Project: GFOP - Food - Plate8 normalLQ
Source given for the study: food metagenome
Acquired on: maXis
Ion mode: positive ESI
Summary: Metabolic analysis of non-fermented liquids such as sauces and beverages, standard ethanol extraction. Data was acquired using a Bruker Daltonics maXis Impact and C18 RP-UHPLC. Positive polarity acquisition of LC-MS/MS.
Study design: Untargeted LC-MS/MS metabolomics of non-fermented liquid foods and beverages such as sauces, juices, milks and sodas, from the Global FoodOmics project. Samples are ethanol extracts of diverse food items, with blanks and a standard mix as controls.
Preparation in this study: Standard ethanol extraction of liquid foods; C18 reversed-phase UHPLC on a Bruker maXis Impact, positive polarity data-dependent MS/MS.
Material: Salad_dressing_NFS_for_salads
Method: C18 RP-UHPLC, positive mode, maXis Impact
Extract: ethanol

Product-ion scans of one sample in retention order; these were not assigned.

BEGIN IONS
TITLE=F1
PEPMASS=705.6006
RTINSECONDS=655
705.6011 100
703.5369 2
424.3451 1
423.3457 2
365.1057 2
END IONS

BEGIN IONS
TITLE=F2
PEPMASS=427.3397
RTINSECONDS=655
427.3391 100
425.3530 4
365.1070 3
203.0531 5
END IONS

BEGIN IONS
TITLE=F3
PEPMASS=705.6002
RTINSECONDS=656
705.6008 100
703.5358 2
424.3488 1
423.3423 2
365.1071 1
END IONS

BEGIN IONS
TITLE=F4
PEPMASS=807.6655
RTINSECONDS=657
807.6695 100
805.6036 3
804.6269 1
804.5646 1
769.0230 1
768.7673 1
768.5169 1
525.4078 1
365.1054 1
324.2981 1
323.2855 1
117.0919 1
END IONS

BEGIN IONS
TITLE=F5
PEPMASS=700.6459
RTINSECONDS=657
423.3427 23
366.1057 8
365.1046 49
324.2984 24
323.2950 100
295.2637 5
285.2789 10
227.2364 8
203.0469 8
169.1927 5
117.0934 5
108.0860 5
99.1175 4
85.1031 8
END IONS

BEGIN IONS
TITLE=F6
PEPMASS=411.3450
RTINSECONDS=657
411.4752 20
411.3472 100
410.4740 58
END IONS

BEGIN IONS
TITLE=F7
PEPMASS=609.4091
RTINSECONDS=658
609.4108 100
563.3687 4
389.2556 4
365.1059 6
215.1458 4
203.0525 6
117.0916 5
END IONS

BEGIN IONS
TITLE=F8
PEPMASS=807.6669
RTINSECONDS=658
807.6686 100
805.6975 1
805.6047 3
805.5526 1
769.2665 1
768.7672 1
525.4125 1
365.1060 2
212.1998 1
117.0917 1
END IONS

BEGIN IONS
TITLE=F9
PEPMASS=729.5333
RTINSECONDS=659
729.5276 100
728.0158 13
727.5078 10
727.4622 9
641.9340 9
583.3773 7
554.3690 9
525.3532 8
496.3303 10
467.8184 7
467.3091 8
438.2929 7
431.2820 8
429.2896 8
380.2409 9
365.1076 10
117.0886 10
99.0799 6
END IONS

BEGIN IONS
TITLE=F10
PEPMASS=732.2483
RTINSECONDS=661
732.2432 60
730.6042 4
730.5353 48
730.0337 69
729.5297 100
729.4681 4
728.9940 4
728.5121 7
657.9271 4
554.8705 5
496.3336 5
467.3112 4
409.2634 8
365.1101 5
351.2239 4
186.1237 6
184.0725 5
175.1315 5
END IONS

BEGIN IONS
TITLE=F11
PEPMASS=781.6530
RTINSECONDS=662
781.6526 100
780.0233 18
779.7706 19
779.5224 11
779.3810 1
778.5711 3
743.7653 1
743.4947 2
743.2487 3
707.4802 2
467.3076 1
445.2955 1
365.1043 3
323.2987 5
184.0734 4
177.1125 1
169.1982 2
117.0925 1
END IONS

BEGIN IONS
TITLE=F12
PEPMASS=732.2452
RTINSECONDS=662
732.2507 76
730.5329 57
730.0325 100
729.5306 79
728.4850 8
727.9850 6
701.8654 5
599.3955 5
583.3898 6
496.3250 6
467.3094 6
438.2893 8
409.2681 6
365.1042 13
184.0716 6
133.0859 5
117.0903 6
99.0824 7
END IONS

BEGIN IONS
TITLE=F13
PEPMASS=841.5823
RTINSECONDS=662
841.5773 100
839.6971 18
839.0562 9
838.8084 17
838.5574 22
838.3099 21
838.0711 10
802.0397 9
679.4590 8
612.9266 8
583.3898 7
554.8683 8
525.3485 9
496.8289 9
496.3387 13
467.3185 10
409.2681 12
365.1067 12
END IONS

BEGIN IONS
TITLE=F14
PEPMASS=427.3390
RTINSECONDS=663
427.3389 100
365.1063 7
203.0512 4
185.0436 2
END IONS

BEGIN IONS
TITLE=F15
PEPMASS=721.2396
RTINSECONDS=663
721.2391 100
719.5362 17
719.4836 8
718.5491 15
717.5436 15
612.9087 4
525.8571 6
505.3246 5
496.3358 4
489.3129 6
467.3069 4
438.2810 5
409.2686 7
365.1093 5
233.1735 5
186.1280 7
175.1323 8
157.1237 5
END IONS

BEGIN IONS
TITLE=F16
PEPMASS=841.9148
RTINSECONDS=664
841.9138 100
839.6902 8
838.8159 11
838.5698 13
838.3129 12
838.0673 6
802.0377 7
801.7861 7
795.5389 4
612.4122 5
583.8884 5
554.3720 5
525.8532 6
525.3481 5
467.3095 6
447.2986 5
438.2887 5
409.7741 5
END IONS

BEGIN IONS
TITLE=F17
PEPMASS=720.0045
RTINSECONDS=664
717.5473 100
717.4257 8
717.0242 37
716.5199 27
679.4653 8
577.3710 9
513.3432 9
416.2707 10
377.2110 11
365.1022 16
333.1799 8
175.1291 13
157.1194 10
END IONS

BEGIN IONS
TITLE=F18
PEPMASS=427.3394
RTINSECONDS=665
427.3391 100
365.1004 2
203.0550 4
END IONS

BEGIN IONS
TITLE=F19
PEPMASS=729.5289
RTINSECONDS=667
729.5312 100
727.4621 8
686.4614 5
525.3480 6
467.3066 6
445.9445 9
438.2893 5
421.2375 6
409.7690 6
409.2633 8
397.2445 5
389.2398 6
377.2214 6
365.1090 5
333.1845 7
323.2898 6
175.1353 12
117.0923 9
END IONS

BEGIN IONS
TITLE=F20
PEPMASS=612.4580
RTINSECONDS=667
612.4571 100
609.4024 7
609.0568 6
365.1057 12
203.0529 5
END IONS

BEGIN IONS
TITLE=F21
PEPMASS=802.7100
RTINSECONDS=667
802.7154 46
743.6026 18
554.8765 12
525.4188 19
467.8103 16
467.3085 11
438.2939 11
365.1069 29
330.3076 13
324.2956 29
323.2954 100
272.2632 17
271.2626 56
213.2219 52
169.1964 31
117.0919 16
99.1164 11
87.0459 14
END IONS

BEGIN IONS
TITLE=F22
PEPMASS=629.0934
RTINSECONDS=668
629.0941 100
563.3795 4
505.3341 7
487.3205 5
467.8161 4
438.2839 7
365.1040 17
333.1899 8
203.0543 5
END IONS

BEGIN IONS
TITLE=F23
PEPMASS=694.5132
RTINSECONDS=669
694.5125 100
692.8522 11
691.4725 5
377.2134 4
365.1033 19
297.2761 7
END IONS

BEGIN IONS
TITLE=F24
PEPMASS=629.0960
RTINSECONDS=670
629.0933 100
627.4350 3
626.4264 3
621.4208 3
563.3770 4
505.3283 5
496.3338 4
467.3073 3
447.2965 7
438.2892 5
409.2677 6
389.2473 4
365.1073 11
END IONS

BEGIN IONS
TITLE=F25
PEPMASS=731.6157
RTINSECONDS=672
731.6165 100
730.0312 52
729.5290 72
728.5096 3
728.4527 3
583.3965 3
525.8417 3
496.8288 3
496.3262 3
467.3080 3
409.2658 6
389.2556 4
365.1040 5
338.2131 3
186.1260 4
184.0722 3
175.1310 3
157.1202 3
END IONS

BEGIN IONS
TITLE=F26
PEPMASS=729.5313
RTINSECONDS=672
729.5322 100
728.0204 7
727.4618 14
685.4485 8
599.3922 7
588.4017 9
554.3715 9
547.3625 7
525.8467 7
496.3274 9
483.3064 11
438.2740 8
389.2509 6
365.1077 12
333.1937 8
324.3242 7
323.2838 9
321.2774 7
END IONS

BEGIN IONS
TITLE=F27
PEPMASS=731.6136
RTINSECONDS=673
731.6151 100
730.0312 40
729.5298 40
728.4954 3
554.3702 2
525.3542 3
467.3054 2
438.2856 3
409.2586 2
389.2478 2
365.1027 6
175.1310 2
133.0898 3
END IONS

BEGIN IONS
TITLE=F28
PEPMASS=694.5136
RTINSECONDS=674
694.5118 100
692.5201 7
691.5004 9
637.4853 10
365.1031 14
333.1904 6
END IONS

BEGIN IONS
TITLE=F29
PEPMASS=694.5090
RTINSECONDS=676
694.5062 100
692.6491 7
691.5258 14
420.2257 6
377.2118 5
365.1052 21
333.1909 9
297.2753 10
289.1633 6
203.0493 6
190.9018 11
END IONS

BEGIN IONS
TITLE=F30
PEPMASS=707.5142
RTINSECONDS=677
707.5185 100
705.6010 89
705.4777 6
704.5355 10
526.3454 5
497.3179 4
377.2165 4
365.1042 23
333.1892 6
203.0506 4
175.1343 4
END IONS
